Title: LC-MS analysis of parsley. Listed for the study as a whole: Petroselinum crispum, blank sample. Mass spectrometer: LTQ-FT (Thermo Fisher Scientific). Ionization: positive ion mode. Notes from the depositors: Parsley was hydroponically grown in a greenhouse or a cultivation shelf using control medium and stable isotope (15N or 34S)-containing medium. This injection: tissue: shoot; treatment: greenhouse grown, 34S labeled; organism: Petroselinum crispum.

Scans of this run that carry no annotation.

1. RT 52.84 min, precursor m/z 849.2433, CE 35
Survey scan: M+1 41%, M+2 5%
271.1715:43 272.1136:26 434.0960:5 519.0899:66 520.1777:98 565.1575:4 566.2407:9 584.1581:11 788.1822:34 814.0433:14 832.1484:100

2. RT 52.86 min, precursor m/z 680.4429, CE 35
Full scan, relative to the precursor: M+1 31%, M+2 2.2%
234.7751:11 239.1641:11 265.1170:15 278.9059:44 309.2524:12 322.9582:65 341.2640:51 367.1226:39 380.9835:45 385.2593:72 410.9806:26 425.1838:100 429.2147:19 469.0395:38 486.2511:11 644.3107:16 648.2614:23 662.4870:25

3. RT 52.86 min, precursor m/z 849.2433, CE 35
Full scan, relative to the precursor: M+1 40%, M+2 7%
271.1453:48 272.1260:21 434.0941:6 519.1495:59 520.1583:88 566.1653:9 583.3455:6 584.1859:15 787.6349:8 788.2607:30 814.2142:13 832.0724:100

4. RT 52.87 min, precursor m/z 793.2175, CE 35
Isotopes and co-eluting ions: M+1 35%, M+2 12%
271.0870:74 272.0688:50 433.1696:7 434.2189:11 519.0614:54 520.1136:100 546.3609:4 708.2042:4 776.1917:7

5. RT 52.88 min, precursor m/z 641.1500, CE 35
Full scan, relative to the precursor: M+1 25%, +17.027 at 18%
301.2299:4 303.1092:100 315.3065:4 339.1554:75 345.1620:65 356.3020:5 380.9759:5 411.2409:14 464.9429:8 503.2082:8 587.3340:7 597.0677:13 605.1254:10 622.1700:10 623.0403:56 624.5015:4

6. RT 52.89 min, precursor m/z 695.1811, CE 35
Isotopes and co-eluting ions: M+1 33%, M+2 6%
299.1077:7 315.1293:100 563.0715:49

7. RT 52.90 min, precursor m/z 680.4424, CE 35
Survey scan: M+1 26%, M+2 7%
265.0857:13 278.8929:31 283.1332:16 297.1302:13 323.0297:68 337.3045:13 341.1684:65 367.0271:61 380.9796:64 385.2101:73 410.9839:13 424.9371:100 429.2537:18 442.1581:13 469.0444:31 644.5439:13 661.9431:33 663.0972:10

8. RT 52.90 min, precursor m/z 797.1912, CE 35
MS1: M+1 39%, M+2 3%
271.1042:56 433.0589:7 519.1259:100 549.0615:5 651.1518:5

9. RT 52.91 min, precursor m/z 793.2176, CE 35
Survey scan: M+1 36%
271.0340:73 272.0752:51 433.1114:8 434.1699:7 519.0509:46 520.0909:100 776.2002:6

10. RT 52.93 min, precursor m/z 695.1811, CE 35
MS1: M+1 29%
299.0421:7 315.1353:100 563.1436:49

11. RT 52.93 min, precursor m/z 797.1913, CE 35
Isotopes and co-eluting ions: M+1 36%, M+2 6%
271.0263:60 433.0296:7 519.0746:100 549.1019:5 651.1157:5

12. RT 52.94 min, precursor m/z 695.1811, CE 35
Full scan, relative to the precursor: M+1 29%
299.1035:7 315.0802:100 316.1287:20 447.1222:5 563.0864:51 564.0870:15 609.0018:5

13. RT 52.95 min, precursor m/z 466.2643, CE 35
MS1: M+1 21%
140.9990:11 173.0769:12 218.2243:17 251.2545:10 258.9875:13 292.2552:14 295.1817:14 296.9458:14 303.1037:11 312.2180:11 408.1336:14 422.1833:37 423.0655:12 430.3427:21 438.1208:12 448.0910:100 449.2589:25 456.7698:12

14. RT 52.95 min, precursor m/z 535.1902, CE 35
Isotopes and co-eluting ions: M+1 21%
232.0335:6 253.2638:5 271.1782:16 287.2831:29 333.3297:6 365.1984:5 449.2446:8 456.2899:6 471.1075:9 472.7745:12 478.0350:6 491.3822:11 503.1489:9 505.3050:5 516.5948:17 517.3093:100 518.4370:8 520.2928:8

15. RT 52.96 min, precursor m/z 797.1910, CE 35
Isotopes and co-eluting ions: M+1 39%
271.0552:61 272.1533:36 433.0554:5 434.1299:7 519.0801:71 520.1786:100 550.1672:6 652.1341:5

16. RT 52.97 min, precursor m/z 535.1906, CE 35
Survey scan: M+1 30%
263.0825:7 271.2599:9 287.1529:44 367.2593:5 404.8677:6 407.9293:13 411.1561:7 448.9394:10 461.4908:5 491.2137:5 494.0659:6 499.1716:7 505.3082:7 507.3864:14 508.0250:7 517.1423:100 518.3547:11 526.1190:7

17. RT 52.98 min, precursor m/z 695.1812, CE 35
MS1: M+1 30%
299.0495:6 315.1226:100 316.0975:15 447.1577:5 563.0848:53 564.1558:12

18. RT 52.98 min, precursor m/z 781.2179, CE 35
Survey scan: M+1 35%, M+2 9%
258.1379:5 286.0604:8 301.0356:77 463.0828:10 533.2409:5 549.0508:100 695.1848:5

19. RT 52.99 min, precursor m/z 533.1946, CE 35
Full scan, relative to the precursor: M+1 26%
179.2195:15 195.2437:12 271.2150:100 410.2603:14 413.3292:16 446.4928:23 487.2644:21 489.1250:15 495.2252:18 497.5960:16 501.0789:22 503.1542:35 510.6843:29 514.8115:51 515.6001:24 518.6093:29 519.3641:19 523.5015:21

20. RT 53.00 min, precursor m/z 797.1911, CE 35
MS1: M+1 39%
261.1045:4 271.0659:70 272.0515:35 433.0603:6 434.1643:7 519.0934:90 520.1293:100 549.1105:5 550.2206:8 652.1297:5 712.0565:4

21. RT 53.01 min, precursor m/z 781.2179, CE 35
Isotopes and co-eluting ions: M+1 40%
286.1705:8 301.1226:78 463.1550:8 533.1653:5 549.1570:100

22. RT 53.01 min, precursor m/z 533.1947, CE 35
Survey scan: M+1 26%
271.1072:100 285.2203:23 287.2258:7 335.0880:14 352.4203:7 353.0839:15 433.2196:7 454.1651:7 467.9745:9 481.8138:6 487.4883:6 489.1940:29 511.0688:10 512.9881:7 515.2570:59 518.2145:10 521.9929:7 524.9688:7

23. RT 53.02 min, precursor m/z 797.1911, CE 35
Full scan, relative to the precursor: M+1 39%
271.0835:63 272.0775:33 273.0210:19 433.0776:4 435.1319:4 519.1212:44 520.1749:80 521.1276:100 550.1514:5 551.2332:9 653.2224:6 781.2900:4

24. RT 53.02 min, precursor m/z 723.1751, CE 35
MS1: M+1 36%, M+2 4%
258.1713:4 286.0947:11 301.1650:100 549.0670:18 637.0328:11

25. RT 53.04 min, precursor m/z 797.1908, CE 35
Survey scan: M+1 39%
261.0810:5 262.0278:4 271.0470:64 272.0513:47 273.1522:22 434.1375:5 435.0479:6 519.0656:45 520.1602:81 521.0892:100 551.3163:7 653.1733:6 713.1235:5

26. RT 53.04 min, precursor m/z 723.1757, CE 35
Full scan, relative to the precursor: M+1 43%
286.0769:13 301.1045:100 549.1964:22 637.0620:11

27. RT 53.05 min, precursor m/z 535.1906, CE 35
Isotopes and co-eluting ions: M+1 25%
162.1735:17 263.1056:24 280.8062:12 287.0728:36 288.2917:22 314.2254:17 357.4184:12 368.4357:13 374.2854:25 406.0398:26 407.1038:24 421.3530:16 462.0266:24 492.1302:21 510.5762:16 517.2106:28 518.3300:100 521.0840:12

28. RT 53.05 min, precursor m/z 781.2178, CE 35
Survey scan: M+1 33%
286.0671:7 301.0606:57 302.1367:46 463.0645:6 464.0950:6 534.1577:5 549.1368:46 550.1172:100

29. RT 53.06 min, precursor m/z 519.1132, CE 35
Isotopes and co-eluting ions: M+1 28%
271.0892:100 433.1490:19

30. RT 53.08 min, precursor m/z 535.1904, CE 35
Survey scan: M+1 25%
263.2712:18 272.1469:13 288.1176:10 311.9568:16 335.3060:10 372.2124:16 389.4725:21 405.1191:13 409.0535:23 419.0115:26 450.0511:18 453.1843:15 454.8738:19 481.8410:14 492.2294:26 500.4852:20 518.2327:100 527.3890:14

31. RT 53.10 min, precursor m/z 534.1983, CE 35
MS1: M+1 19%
270.2620:21 272.1494:62 278.8012:19 282.1331:11 285.1965:46 321.2387:13 354.3882:12 373.0915:19 417.3118:25 426.3893:31 473.1064:11 488.1799:21 490.1859:22 498.4500:17 516.6299:74 517.3290:100 524.8004:35 525.7893:19

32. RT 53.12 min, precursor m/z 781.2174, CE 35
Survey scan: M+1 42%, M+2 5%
286.1443:9 287.1568:4 301.1038:67 302.0786:53 463.0744:4 464.1498:8 534.1356:5 549.0851:52 550.1436:100 696.0804:5 764.1561:7

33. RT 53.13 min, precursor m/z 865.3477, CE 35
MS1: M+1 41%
271.1028:81 272.3080:6 433.0133:34 463.2543:6 519.1226:13 524.5193:6 525.2040:6 565.0485:10 599.4273:14 613.2570:6 685.2843:12 703.3203:68 726.2250:7 821.4797:14 829.6423:7 831.3578:13 838.3155:14 847.1140:100

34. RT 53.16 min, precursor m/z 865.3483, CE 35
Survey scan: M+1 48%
271.1452:80 397.2541:15 432.9709:41 518.9727:33 569.2432:8 668.1707:7 685.4017:41 703.2831:75 733.2098:8 783.9529:8 789.2393:8 793.7787:9 821.3121:16 829.4511:18 833.1100:26 840.8984:7 846.4116:29 847.2634:100

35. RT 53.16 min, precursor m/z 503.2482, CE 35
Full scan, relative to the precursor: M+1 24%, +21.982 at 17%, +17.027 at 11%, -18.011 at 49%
197.0242:14 210.2437:23 252.9225:20 309.1866:16 327.3229:19 331.2051:36 341.0849:16 353.0003:17 361.2898:16 408.2527:15 417.1777:16 450.1467:19 454.2326:20 459.1132:45 467.3481:19 475.1196:26 485.2637:100 488.7310:16

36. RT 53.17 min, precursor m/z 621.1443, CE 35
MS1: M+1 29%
271.1027:87 403.2158:6 489.0807:100 602.1625:5 603.2990:11

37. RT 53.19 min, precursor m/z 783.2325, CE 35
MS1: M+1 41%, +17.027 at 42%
301.0891:76 302.1808:67 303.2176:31 345.1177:22 381.2440:18 519.2282:17 535.1368:21 548.8536:14 550.0772:51 551.0978:100 575.1968:11 631.6728:10 649.3276:14 650.9614:21 729.2744:11 741.0739:19 764.1974:13 765.1883:33

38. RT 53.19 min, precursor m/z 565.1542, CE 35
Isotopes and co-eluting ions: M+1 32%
271.1491:100 317.0807:15 433.0510:46

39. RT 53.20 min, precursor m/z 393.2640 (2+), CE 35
147.0806:24 192.6019:6 214.6410:14 236.5809:42 258.4669:47 280.5028:33 302.4565:24 324.3676:8 346.3564:7 367.2263:6 375.3011:23 384.6617:100 446.3883:10 490.3556:37 534.2240:55 578.3892:46 622.3600:28 666.4247:36

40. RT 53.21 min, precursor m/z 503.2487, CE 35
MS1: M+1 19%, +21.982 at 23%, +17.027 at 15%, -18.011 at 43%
271.0622:16 301.6964:20 311.0284:19 327.3376:17 343.0700:16 349.1458:44 350.3816:25 367.0635:45 371.2847:68 379.2364:18 383.1882:27 417.4006:32 433.4456:23 459.1626:86 469.8964:21 475.4374:43 485.1904:100 488.3739:40

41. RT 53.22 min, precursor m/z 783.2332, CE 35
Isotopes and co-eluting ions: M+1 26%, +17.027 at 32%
271.1370:16 301.0429:61 302.1328:39 303.0735:33 344.9362:20 369.2684:17 423.0400:20 499.1518:20 535.0482:30 549.5676:39 550.3444:45 551.1539:100 576.8284:21 628.7385:16 651.2441:50 739.3306:23 746.9418:31 765.2593:75

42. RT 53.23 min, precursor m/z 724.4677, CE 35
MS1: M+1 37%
265.2481:11 286.1100:14 287.1341:9 301.0746:90 302.1770:100 322.9972:19 367.1547:10 385.2677:12 424.9338:13 429.3140:10 441.1246:16 469.1388:18 505.9246:7 513.0705:7 549.3165:9 550.2081:21 638.1295:21 706.2791:14

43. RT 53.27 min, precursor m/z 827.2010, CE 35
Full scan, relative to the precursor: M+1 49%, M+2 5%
271.0706:99 291.1213:9 301.1028:17 519.0709:100 549.1575:28 561.0585:5 579.1683:19 695.0154:4 809.1213:12

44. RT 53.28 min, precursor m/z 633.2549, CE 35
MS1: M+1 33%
271.0743:5 597.3130:17 615.1602:100

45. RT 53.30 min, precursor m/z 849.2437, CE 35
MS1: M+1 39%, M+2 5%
271.1368:50 433.1752:6 519.1674:100 565.2299:5 583.2446:6 787.2601:9 831.1055:46

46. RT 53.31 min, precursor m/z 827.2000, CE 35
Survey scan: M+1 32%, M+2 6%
271.0626:100 291.1423:8 301.1788:17 313.1689:5 519.0181:89 549.1425:26 579.1960:17 809.0213:9

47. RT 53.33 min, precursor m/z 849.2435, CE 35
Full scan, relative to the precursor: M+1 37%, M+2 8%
271.0575:50 432.9859:6 519.0501:100 565.2983:6 583.1718:8 601.1268:4 787.0892:13 831.0151:51

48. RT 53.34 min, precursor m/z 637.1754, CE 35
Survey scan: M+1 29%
286.0255:8 301.1092:100 505.0526:53 619.2712:5

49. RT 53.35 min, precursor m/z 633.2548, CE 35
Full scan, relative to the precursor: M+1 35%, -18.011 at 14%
597.3052:22 615.2595:100

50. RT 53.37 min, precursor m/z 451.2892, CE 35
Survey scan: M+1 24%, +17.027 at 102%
152.9918:9 201.0738:12 227.1039:9 239.1981:12 288.8624:12 311.7773:13 329.1528:8 345.0732:7 383.0461:7 393.2127:17 405.2939:8 406.2270:15 407.1075:69 415.7185:16 421.8590:18 433.1898:100 434.3187:18 436.2621:8

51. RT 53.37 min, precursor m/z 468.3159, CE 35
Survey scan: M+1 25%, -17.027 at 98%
220.1452:18 269.0117:14 286.6998:16 289.1134:26 297.0491:16 303.1540:49 305.0635:14 316.1827:16 380.3103:17 403.0366:14 404.0896:13 422.1978:30 424.3946:36 450.1087:100 451.4007:60 454.6841:47 459.9027:19 460.9355:16

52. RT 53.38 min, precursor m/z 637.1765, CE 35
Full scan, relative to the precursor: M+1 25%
286.1471:8 301.1579:100 505.0549:54 619.3222:8

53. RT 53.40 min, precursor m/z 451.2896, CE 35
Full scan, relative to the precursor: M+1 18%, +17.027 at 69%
281.0858:22 288.9540:25 307.1974:21 317.2172:32 327.2664:49 359.3564:15 365.2559:17 391.2204:24 392.2994:25 407.1964:100 408.2846:24 415.3062:19 423.2663:52 424.9579:18 433.4619:75 434.4044:66 437.1894:13 441.6992:15

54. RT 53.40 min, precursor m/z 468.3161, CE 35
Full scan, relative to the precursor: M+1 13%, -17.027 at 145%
177.2278:8 230.0611:9 244.1786:8 259.0810:7 270.9427:8 289.2294:9 296.1374:14 303.1857:68 402.2820:8 404.2088:9 422.0579:9 433.3073:7 440.5077:10 450.2410:100 451.5114:18 452.4448:8 453.6529:19 454.3500:10

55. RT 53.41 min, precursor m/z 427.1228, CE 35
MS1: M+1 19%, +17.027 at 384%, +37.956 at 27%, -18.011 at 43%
135.0863:50 145.0295:33 148.0821:28 243.1496:87 295.1397:30 302.0160:40 309.1619:53 317.1116:31 339.2287:57 341.1256:31 359.8931:38 381.3702:45 383.9966:47 390.7554:49 399.0066:59 400.3409:35 409.2738:100 412.2924:62

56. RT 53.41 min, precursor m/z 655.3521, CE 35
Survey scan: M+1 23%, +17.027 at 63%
270.9958:36 272.1826:29 338.2808:18 351.1392:17 363.1860:14 382.2630:18 407.2015:61 455.6561:19 479.1246:29 523.1252:61 588.0269:19 588.9623:22 593.1895:13 611.3714:63 619.2820:18 637.0643:100 637.8081:56 639.8820:21

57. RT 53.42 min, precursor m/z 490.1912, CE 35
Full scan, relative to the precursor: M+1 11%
173.9716:9 177.1009:5 184.0193:22 193.1221:22 225.0761:100 252.9653:6 310.2488:11 321.0719:5 333.0303:20 342.3621:7 436.9400:9 454.9508:8 459.4861:4 473.4497:23 476.1205:6 481.1333:7

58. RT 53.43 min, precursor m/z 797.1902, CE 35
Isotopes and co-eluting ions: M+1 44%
261.1397:4 271.0479:86 403.1835:4 433.0826:5 519.1041:100 549.1434:11 651.0538:4

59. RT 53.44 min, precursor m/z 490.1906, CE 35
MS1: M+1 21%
184.1245:27 193.0181:34 197.1261:6 214.2529:7 224.9745:100 333.1339:19 343.2936:6 380.3156:13 409.0861:5 419.3218:5 434.0164:5 435.3904:5 455.0449:5 472.4135:17 473.2259:77 474.8477:9 479.5782:11 481.8347:8

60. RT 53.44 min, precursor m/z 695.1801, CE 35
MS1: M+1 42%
299.1045:5 301.1295:13 315.2254:100 519.1431:5 563.0609:48 609.1611:8 662.1029:4 676.1887:7 677.1979:7
